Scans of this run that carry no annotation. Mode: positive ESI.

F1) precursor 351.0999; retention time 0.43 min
128.952  3; 146.869  3; 149.029  3; 214.836  4; 229.018  5; 244.931  4; 268.998  11; 269.137  4; 288.895  7; 288.990  4; 290.935  6; 290.960  11; 290.985  9; 291.043  7; 308.868  3; 332.997  3; 333.118  8; 351.100  100

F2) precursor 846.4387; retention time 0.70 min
119.086  11; 135.080  3; 281.137  6; 415.211  100; 432.237  51; 846.435  21

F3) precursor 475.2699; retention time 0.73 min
59.062  74; 119.086  53; 234.892  100; 256.964  13; 354.921  61; 414.971  66

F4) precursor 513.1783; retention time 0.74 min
124.990  4; 215.041  1; 233.057  16; 277.068  3; 330.880  4; 331.991  2; 348.893  5; 453.142  7; 453.155  18; 453.183  3; 471.174  1; 478.100  4; 513.178  100

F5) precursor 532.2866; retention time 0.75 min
118.088  100; 118.112  7; 280.995  4; 351.955  16; 415.231  21; 472.142  14

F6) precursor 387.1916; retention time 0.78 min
134.926  2; 175.016  47; 194.981  4; 227.047  4; 231.080  4; 238.965  3; 264.940  7; 275.070  12; 282.871  2; 308.908  3; 326.973  6; 327.005  5; 327.078  17; 328.085  4; 331.131  100; 370.124  2; 387.195  95

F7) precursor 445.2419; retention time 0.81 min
59.062  16; 130.931  2; 175.917  3; 176.927  3; 220.896  2; 238.958  3; 254.988  8; 273.101  4; 280.982  12; 296.991  10; 322.931  3; 324.986  6; 340.934  5; 340.970  4; 341.016  18; 385.028  4; 428.137  4; 445.244  100

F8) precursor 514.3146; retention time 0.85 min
83.091  2; 100.113  21; 117.065  1; 119.087  13; 135.081  2; 185.004  1; 185.017  1; 281.149  2; 311.934  1; 365.993  1; 380.105  1; 409.920  1; 415.208  20; 454.163  20; 454.223  2; 479.118  1; 514.318  100

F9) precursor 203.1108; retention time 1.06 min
79.056  5; 82.999  63; 84.003  3; 101.009  100; 101.952  6; 101.968  10; 119.018  29; 123.084  5; 142.076  10; 143.019  19; 143.056  56; 144.057  3; 145.070  15; 146.088  6; 161.067  24; 161.089  8; 162.006  9; 162.044  5

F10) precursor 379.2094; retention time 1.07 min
149.026  13; 154.933  6; 172.945  12; 196.943  7; 214.954  100; 232.966  15; 256.888  6; 256.965  30; 256.999  6; 258.949  5; 258.961  17; 274.973  8; 275.010  14; 276.955  5; 276.982  4; 318.971  5; 337.024  4; 379.207  6

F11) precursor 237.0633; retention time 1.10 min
56.965  4; 98.976  100; 116.967  13; 116.986  9; 117.016  2; 158.997  57; 159.033  23; 177.005  22; 177.043  8; 195.032  3; 219.026  3; 219.054  18

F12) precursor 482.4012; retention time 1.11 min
89.057  3; 133.085  20; 133.098  4; 149.021  4; 177.110  7; 207.033  7; 223.065  10; 223.079  7; 227.209  10; 267.000  11; 283.174  100; 299.081  14; 339.957  3; 429.096  15; 465.374  11; 482.402  40

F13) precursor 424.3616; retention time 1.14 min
89.060  5; 149.025  43; 167.036  24; 172.946  5; 239.148  61; 407.293  16; 407.330  13; 407.344  10; 424.359  100

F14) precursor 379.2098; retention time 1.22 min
98.976  4; 149.022  19; 172.944  11; 196.936  5; 214.954  100; 216.958  5; 232.963  23; 256.963  34; 256.996  23; 257.967  11; 258.942  12; 258.964  15; 258.982  9; 274.972  9; 275.013  29; 318.985  4; 336.990  5; 379.214  4

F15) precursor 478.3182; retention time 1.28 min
88.112  7; 215.964  7; 355.072  9; 449.292  13; 478.314  100

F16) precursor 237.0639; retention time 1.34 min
56.966  6; 71.954  3; 98.976  100; 99.032  3; 116.969  13; 116.987  7; 154.977  3; 158.997  48; 159.032  41; 177.005  10; 177.041  12; 195.034  18; 195.921  5; 219.010  2; 219.020  3; 219.044  6; 219.058  4

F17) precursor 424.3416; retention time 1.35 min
69.073  4; 85.030  4; 144.104  3; 149.019  4; 149.029  17; 213.998  9; 239.152  46; 240.990  5; 279.158  10; 407.244  21; 407.321  35; 424.347  100

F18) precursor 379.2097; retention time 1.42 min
149.019  4; 149.029  4; 172.936  13; 196.945  2; 214.954  100; 232.959  24; 256.965  40; 256.995  5; 258.949  31; 258.968  30; 274.980  11; 275.008  8; 276.975  14; 276.993  14; 318.959  3; 336.961  9

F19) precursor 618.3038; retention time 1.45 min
104.108  5; 319.190  12; 409.956  5; 443.189  14; 455.191  6; 502.265  7; 558.285  19; 618.309  100

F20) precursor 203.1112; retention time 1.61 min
83.000  65; 101.009  100; 119.020  27; 142.076  6; 143.016  29; 143.056  55; 157.095  7; 161.065  18; 161.971  9; 168.104  11; 170.122  2; 186.108  5

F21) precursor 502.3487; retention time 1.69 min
104.109  11; 161.015  9; 313.274  10; 319.289  4; 359.207  5; 443.274  54; 443.308  3; 485.346  27; 485.364  5; 502.348  100

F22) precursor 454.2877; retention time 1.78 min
57.074  6; 113.058  15; 135.065  10; 141.088  15; 149.024  100; 256.966  27; 261.150  27; 282.280  43; 289.958  5; 313.274  80; 313.298  15; 343.003  16; 352.941  16; 394.007  17; 403.022  17; 413.269  17; 419.252  20; 436.287  35

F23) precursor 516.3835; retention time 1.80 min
121.062  4; 133.086  11; 165.092  8; 261.219  8; 305.247  5; 326.956  4; 326.977  12; 349.271  5; 351.970  5; 359.206  27; 388.987  5; 393.949  5; 396.035  4; 411.909  9; 455.976  5; 499.366  44; 499.386  6; 516.390  100

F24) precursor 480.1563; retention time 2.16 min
149.044  9; 167.053  4; 207.032  30; 223.063  73; 225.042  15; 265.019  6; 266.999  10; 281.051  100; 285.007  4; 297.083  45; 299.062  18; 341.021  5; 355.070  35; 371.102  35; 429.086  5; 445.117  12; 463.129  29; 480.155  4

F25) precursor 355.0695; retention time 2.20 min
73.047  9; 250.964  12; 266.999  25; 268.973  19; 285.017  6; 355.066  100

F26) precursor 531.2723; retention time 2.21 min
91.053  5; 111.043  4; 119.086  54; 133.065  18; 263.134  3; 328.973  4; 397.198  20; 411.183  2; 531.269  100

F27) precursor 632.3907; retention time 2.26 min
100.113  4; 102.129  33; 357.047  5; 597.131  9; 632.391  100

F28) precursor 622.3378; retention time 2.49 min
86.100  2; 104.105  3; 104.114  2; 184.073  66; 330.959  2; 447.211  2; 459.218  13; 479.243  2; 503.221  2; 503.245  4; 506.288  8; 524.377  3; 562.188  5; 562.308  5; 562.320  10; 562.581  2; 587.043  5; 622.335  100

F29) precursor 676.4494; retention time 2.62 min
125.005  1; 167.993  1; 184.072  31; 224.016  2; 563.071  4; 614.288  4; 659.215  1; 676.449  100

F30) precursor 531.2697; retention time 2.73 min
91.055  2; 119.085  68; 133.067  15; 263.127  3; 307.108  2; 307.122  2; 311.155  4; 320.947  7; 321.858  2; 348.821  2; 369.193  2; 390.893  2; 397.209  11; 409.005  7; 411.180  9; 426.985  2; 429.031  5; 531.276  100

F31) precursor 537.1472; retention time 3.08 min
214.950  9; 223.054  5; 223.073  8; 225.042  4; 266.989  5; 267.014  10; 281.048  24; 341.014  9; 355.066  100; 368.879  4; 371.100  69; 372.939  13; 372.958  11; 380.050  6; 416.894  4; 474.804  5; 476.928  5; 519.122  11

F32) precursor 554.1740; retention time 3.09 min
73.049  4; 207.032  10; 223.063  33; 225.043  5; 266.999  20; 268.978  3; 281.051  28; 285.009  6; 297.082  7; 299.061  5; 341.018  4; 355.070  87; 371.101  100; 429.088  3; 445.119  3; 519.139  5; 537.148  7; 554.176  16

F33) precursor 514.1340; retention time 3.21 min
75.026  5; 135.061  38; 197.077  20; 324.990  17; 329.019  11; 341.020  31; 343.006  6; 349.905  5; 349.990  5; 359.023  12; 359.036  6; 387.002  9; 403.034  100; 419.071  20; 421.047  19; 465.040  6; 479.105  47; 497.111  26

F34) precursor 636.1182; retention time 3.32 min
197.078  8; 215.094  12; 384.950  12; 384.966  12; 402.977  4; 446.964  34; 463.003  75; 481.003  4; 482.988  9; 508.996  5; 525.008  100; 541.044  79; 601.081  68

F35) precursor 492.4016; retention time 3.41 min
60.084  2; 102.128  59; 251.046  23; 307.112  29; 325.217  5; 363.171  81; 397.077  2; 419.234  51; 475.293  100; 492.403  18

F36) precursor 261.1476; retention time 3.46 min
98.976  100; 99.980  28; 116.986  8; 140.002  17; 141.004  17; 141.039  7; 158.995  24; 159.033  11; 160.000  20; 160.036  15; 177.004  5; 177.044  6; 178.010  6; 201.024  9; 201.060  11; 201.091  5; 219.016  5; 220.057  6

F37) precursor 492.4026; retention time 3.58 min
102.129  100; 224.019  2; 251.045  14; 307.107  12; 363.171  21; 397.072  4; 419.231  21; 475.179  3; 475.289  40; 492.395  42

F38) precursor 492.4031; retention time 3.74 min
60.084  2; 102.128  100; 175.111  2; 251.047  8; 307.108  12; 325.215  5; 363.171  28; 383.044  2; 411.104  3; 419.235  22; 475.297  36; 492.403  29

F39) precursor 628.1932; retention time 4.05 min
207.031  5; 223.063  27; 225.042  3; 241.074  3; 266.999  15; 281.050  19; 285.009  5; 297.082  8; 299.061  4; 341.018  17; 355.070  97; 359.028  3; 371.101  100; 429.088  16; 445.119  29; 593.156  7; 611.167  5; 628.193  47

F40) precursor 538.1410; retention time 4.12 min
207.032  35; 209.011  5; 223.064  82; 225.042  18; 265.020  3; 281.052  100; 283.042  3; 297.081  23; 299.063  32; 503.099  7; 521.120  28

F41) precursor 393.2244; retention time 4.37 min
57.071  4; 71.087  4; 113.132  3; 121.028  2; 149.023  100; 150.026  83; 151.028  51; 167.034  9; 168.036  10; 169.038  7; 280.161  5; 281.164  8

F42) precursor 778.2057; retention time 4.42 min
223.065  11; 267.001  11; 281.048  14; 281.061  12; 297.081  15; 299.063  17; 341.016  21; 353.935  9; 355.069  100; 371.100  79; 373.081  10; 389.114  9; 429.086  36; 445.123  32; 447.090  11; 521.121  7; 743.163  11; 778.207  89

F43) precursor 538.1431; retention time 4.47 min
191.001  3; 207.032  41; 209.011  6; 223.063  100; 225.042  19; 265.019  3; 281.051  78; 297.083  10; 299.061  31; 415.035  3; 503.107  8; 521.118  32; 538.145  20

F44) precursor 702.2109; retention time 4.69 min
184.070  1; 207.029  4; 223.064  18; 267.000  11; 281.050  18; 285.005  4; 297.083  10; 299.060  2; 315.093  2; 341.018  31; 355.071  60; 359.027  2; 371.103  52; 429.088  40; 445.120  43; 519.144  4; 667.178  12; 702.212  100

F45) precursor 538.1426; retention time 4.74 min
147.064  4; 149.045  2; 190.997  2; 207.032  26; 209.013  4; 221.082  3; 223.063  67; 225.042  13; 281.050  100; 297.084  11; 299.061  28; 326.965  7; 341.017  5; 400.983  12; 415.034  10; 503.107  27; 521.115  75; 538.145  26

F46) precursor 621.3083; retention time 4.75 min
213.162  1; 215.140  2; 223.052  7; 241.066  1; 241.193  1; 243.171  1; 271.205  4; 279.114  7; 297.126  1; 335.176  6; 377.099  1; 397.060  3; 433.156  3; 453.119  10; 509.183  34; 565.246  22; 621.304  100

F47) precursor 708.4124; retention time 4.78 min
88.113  21; 358.069  1; 359.061  1; 373.098  1; 375.097  1; 433.095  1; 621.306  1; 673.175  1; 706.147  1; 708.411  100

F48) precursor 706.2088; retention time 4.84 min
283.048  9; 355.070  12; 356.070  12; 357.066  30; 358.070  14; 359.066  16; 372.100  9; 373.100  27; 374.102  10; 375.096  15; 431.087  17; 432.087  12; 433.087  12; 447.116  18; 448.118  9; 449.116  13; 671.171  13; 706.207  100

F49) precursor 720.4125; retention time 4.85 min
100.110  12; 100.130  5; 720.421  100

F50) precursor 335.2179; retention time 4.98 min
98.976  3; 98.984  2; 122.103  3; 149.023  24; 153.051  3; 165.163  3; 172.947  6; 214.953  5; 256.962  26; 274.934  3; 274.973  6; 275.047  2; 335.216  100

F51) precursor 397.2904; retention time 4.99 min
71.088  5; 149.024  35; 150.026  29; 155.033  21; 173.041  48; 216.951  22; 232.962  4; 234.894  8; 234.952  5; 256.962  24; 274.931  8; 276.938  7; 285.169  37; 337.022  11; 338.964  9; 355.027  5; 380.213  18; 397.295  100

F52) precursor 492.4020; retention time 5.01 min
60.084  3; 102.128  100; 251.050  7; 307.109  15; 363.174  35; 419.237  23; 475.295  40; 492.405  34

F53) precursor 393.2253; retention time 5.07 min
57.073  3; 71.088  7; 114.139  3; 121.028  3; 149.023  100; 150.027  93; 151.029  60; 167.032  13; 168.035  8; 168.861  3; 169.039  12; 244.978  4; 272.882  3; 279.157  5; 280.161  7; 281.163  7; 375.151  2; 393.229  5

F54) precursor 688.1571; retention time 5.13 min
184.074  10; 207.027  9; 326.952  14; 341.024  7; 355.057  18; 357.050  32; 371.097  8; 400.991  17; 415.033  35; 431.078  11; 475.008  14; 489.045  17; 489.068  17; 505.094  42; 539.910  7; 549.021  24; 653.124  55; 688.162  100

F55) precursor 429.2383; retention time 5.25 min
88.111  2; 102.129  2; 165.086  6; 211.067  4; 222.981  4; 264.966  6; 306.935  9; 307.029  4; 319.188  11; 324.991  4; 327.066  2; 340.951  5; 341.028  7; 366.930  9; 369.184  12; 369.202  11; 383.334  2; 429.242  100

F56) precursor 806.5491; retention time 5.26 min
184.073  24; 222.088  2; 282.110  1; 341.127  2; 466.258  1; 494.306  1; 537.339  5; 550.349  4; 569.328  1; 578.378  1; 606.417  2; 621.440  4; 648.435  1; 649.423  2; 650.434  9; 661.465  15; 690.458  2; 806.555  100

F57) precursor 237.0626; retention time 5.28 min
88.938  6; 98.976  100; 107.086  5; 116.968  28; 116.985  7; 158.996  52; 159.034  20; 177.008  5; 177.024  2; 177.049  7; 177.079  2; 195.037  36; 195.951  4; 219.019  4; 219.052  14; 219.090  5

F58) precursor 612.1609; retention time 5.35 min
207.032  9; 223.064  26; 225.042  5; 265.020  2; 266.999  5; 281.051  100; 297.082  64; 299.062  31; 355.069  88; 371.099  4; 373.080  8; 595.135  22; 612.162  48

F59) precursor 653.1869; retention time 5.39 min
59.063  42; 184.073  5; 362.823  3; 413.270  6; 426.895  2; 462.836  7; 486.838  7; 486.886  5; 486.926  2; 510.865  3; 529.024  7; 530.720  7; 532.946  11; 548.847  2; 572.821  9; 590.850  4; 593.016  7; 653.182  100

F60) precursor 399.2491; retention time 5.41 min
101.095  13; 199.076  15; 214.954  12; 256.960  57; 299.158  9; 338.934  20; 338.971  100

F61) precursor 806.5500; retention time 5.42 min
184.073  28; 222.087  3; 341.126  2; 425.220  2; 478.332  2; 537.346  7; 550.352  5; 606.410  3; 621.433  10; 648.412  2; 649.418  1; 650.442  7; 653.421  2; 660.469  2; 661.468  26; 693.452  2; 760.530  5; 806.553  100

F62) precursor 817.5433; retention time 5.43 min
163.112  10; 217.160  27; 219.176  79; 260.162  8; 346.177  19; 353.133  4; 354.142  4; 413.274  6; 564.339  100; 564.366  6; 632.316  18; 632.344  19; 688.383  8; 731.126  11; 744.461  9; 782.496  24; 782.526  19; 817.550  89

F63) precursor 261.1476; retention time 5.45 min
98.976  100; 99.980  30; 140.002  26; 140.962  12; 141.005  25; 141.038  18; 158.997  28; 159.028  18; 159.048  9; 160.000  20; 160.040  12; 177.006  13; 201.023  16; 201.068  6; 201.093  6; 202.900  8; 226.146  18; 261.148  8

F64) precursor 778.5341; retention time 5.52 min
281.050  44; 283.048  24; 341.017  33; 343.015  30; 355.069  100; 356.070  54; 357.067  95; 371.100  93; 372.101  54; 373.099  93; 429.088  39; 430.089  27; 431.085  59; 445.119  41; 446.119  29; 447.117  62; 505.105  47; 743.193  82

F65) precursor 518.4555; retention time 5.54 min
88.114  29; 421.346  30; 431.357  19; 518.453  100

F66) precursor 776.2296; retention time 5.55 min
223.063  14; 266.999  11; 281.051  32; 285.010  4; 297.082  13; 299.062  8; 341.018  29; 355.070  81; 359.028  7; 371.101  82; 389.111  5; 415.036  6; 429.088  47; 445.119  47; 503.106  31; 519.137  12; 741.192  31; 776.228  100

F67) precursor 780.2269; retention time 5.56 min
283.049  6; 343.016  7; 355.069  8; 356.069  8; 357.067  19; 358.069  8; 359.065  6; 371.100  7; 372.101  8; 373.099  20; 374.100  8; 375.098  8; 431.086  9; 433.085  6; 447.119  10; 449.115  6; 745.190  16; 780.228  100

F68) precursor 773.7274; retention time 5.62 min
184.071  100; 184.088  28; 383.331  89; 391.287  25; 413.271  25

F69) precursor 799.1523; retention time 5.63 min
135.064  2; 149.025  26; 167.045  3; 261.154  2; 279.165  12; 391.284  74; 408.312  4; 462.992  6; 536.957  5; 613.083  7; 614.076  15; 799.158  100

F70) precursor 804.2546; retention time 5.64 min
184.073  4; 413.268  19; 429.084  3; 445.117  3; 804.255  100

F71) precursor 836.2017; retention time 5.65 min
281.059  5; 285.014  6; 341.022  6; 355.063  3; 355.076  15; 371.105  15; 415.043  25; 428.377  3; 475.008  14; 475.028  4; 489.044  5; 563.068  16; 579.083  6; 653.151  6; 801.146  5; 801.159  16; 801.172  5; 836.193  100

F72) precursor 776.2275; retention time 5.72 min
73.051  1; 149.045  2; 207.030  2; 223.065  5; 266.997  5; 281.052  11; 297.078  6; 299.060  3; 341.016  13; 355.071  45; 359.027  3; 371.101  35; 429.088  21; 445.121  19; 503.110  12; 519.136  5; 741.190  17; 776.232  100

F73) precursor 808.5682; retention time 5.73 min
184.073  19; 219.175  1; 222.088  2; 370.175  1; 478.333  1; 537.332  1; 550.360  2; 564.359  1; 589.339  2; 592.395  1; 606.415  1; 621.435  2; 649.424  3; 649.453  4; 650.439  9; 666.423  2; 678.465  1; 808.563  100

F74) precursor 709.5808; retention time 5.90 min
502.493  3; 520.511  1; 526.510  15; 648.436  1; 650.507  34; 650.547  1; 707.268  2; 709.578  100

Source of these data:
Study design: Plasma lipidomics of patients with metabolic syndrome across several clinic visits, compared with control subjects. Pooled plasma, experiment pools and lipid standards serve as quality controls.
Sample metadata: run type: pooled QC
Study: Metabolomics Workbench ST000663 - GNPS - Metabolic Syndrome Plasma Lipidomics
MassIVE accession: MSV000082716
